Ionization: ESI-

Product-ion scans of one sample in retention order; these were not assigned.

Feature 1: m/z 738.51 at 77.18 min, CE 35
#m/z	相対強度
279.22	100
280.20	18
476.19	16

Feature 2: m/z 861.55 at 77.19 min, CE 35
#m/z	相対強度
814.35	100
846.35	80
793.27	27
799.87	24
796.24	24
786.00	22
392.37	21
445.68	19
792.27	18
847.26	17

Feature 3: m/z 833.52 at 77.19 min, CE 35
#m/z	相対強度
553.10	100
391.21	62
577.21	62
255.23	54
571.25	48
554.34	33
279.31	29
297.03	28
816.76	28
578.22	27

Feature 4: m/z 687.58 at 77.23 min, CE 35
#m/z	相対強度
641.45	100
642.49	17

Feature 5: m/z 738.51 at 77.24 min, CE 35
#m/z	相対強度
279.21	100
280.17	17
476.19	17
691.03	13

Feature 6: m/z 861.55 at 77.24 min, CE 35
#m/z	相対強度
814.46	100
815.31	91
706.63	25
859.58	24
739.31	23
792.43	20
841.50	18
775.40	18
564.38	17
704.77	15

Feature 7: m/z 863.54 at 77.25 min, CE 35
#m/z	相対強度
815.73	100
816.57	79
847.97	33
817.33	32
861.69	28
573.96	24
821.75	23
779.88	21
794.36	21
607.23	20

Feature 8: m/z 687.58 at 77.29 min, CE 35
#m/z	相対強度
641.51	100
642.48	17

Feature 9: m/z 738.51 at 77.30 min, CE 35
#m/z	相対強度
279.19	100
690.95	42
476.23	18
280.27	14
692.02	10

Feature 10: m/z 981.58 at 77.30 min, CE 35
#m/z	相対強度
935.11	100
656.96	8
934.49	7

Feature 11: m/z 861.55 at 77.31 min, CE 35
#m/z	相対強度
814.30	100
843.33	49
815.49	46
792.50	35
637.18	23
816.37	23
714.29	18
672.56	17
771.45	16
824.85	16

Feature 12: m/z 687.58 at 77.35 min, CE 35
#m/z	相対強度
641.57	100
642.66	18

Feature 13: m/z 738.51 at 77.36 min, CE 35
#m/z	相対強度
279.18	100
690.95	65
691.98	20
476.33	16
280.21	14
607.02	7
508.92	4

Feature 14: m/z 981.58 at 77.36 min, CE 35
#m/z	相対強度
935.03	100
657.07	8

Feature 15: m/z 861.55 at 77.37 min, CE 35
#m/z	相対強度
814.41	100
815.45	46
843.32	32
813.50	27
579.08	11
537.42	10
518.26	10
842.49	9
792.41	9
538.03	8

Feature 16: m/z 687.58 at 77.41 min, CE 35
#m/z	相対強度
641.48	100
642.51	19

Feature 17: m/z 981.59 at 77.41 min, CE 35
#m/z	相対強度
935.03	100
657.02	10

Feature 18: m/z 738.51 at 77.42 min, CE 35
#m/z	相対強度
279.20	100
691.06	73
476.31	20
692.11	16
280.19	15
509.13	6
607.03	4

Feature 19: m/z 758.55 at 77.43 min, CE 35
#m/z	相対強度
712.37	100

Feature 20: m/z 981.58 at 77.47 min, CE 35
#m/z	相対強度
935.05	100
657.12	9

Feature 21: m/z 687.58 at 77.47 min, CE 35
#m/z	相対強度
641.49	100
642.51	21

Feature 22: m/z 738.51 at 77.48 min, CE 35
#m/z	相対強度
279.20	100
690.90	43
692.01	18
476.19	17
280.30	16

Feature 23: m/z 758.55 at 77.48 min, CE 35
#m/z	相対強度
712.31	100

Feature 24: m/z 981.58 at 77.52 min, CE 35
#m/z	相対強度
935.05	100
656.96	10

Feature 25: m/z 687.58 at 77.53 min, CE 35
#m/z	相対強度
641.56	100
642.53	20

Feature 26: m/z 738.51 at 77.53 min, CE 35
#m/z	相対強度
279.19	100
476.12	17
690.88	16
280.19	12
691.91	5

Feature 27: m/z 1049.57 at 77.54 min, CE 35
#m/z	相対強度
1003.05	100
668.08	10
710.11	8
1001.65	6

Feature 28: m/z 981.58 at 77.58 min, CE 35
#m/z	相対強度
935.02	100
656.96	9

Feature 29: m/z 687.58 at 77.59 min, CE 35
#m/z	相対強度
641.59	100
642.55	20

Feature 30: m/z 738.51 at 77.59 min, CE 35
#m/z	相対強度
279.19	100
280.25	19
476.25	18
690.98	11
477.27	5
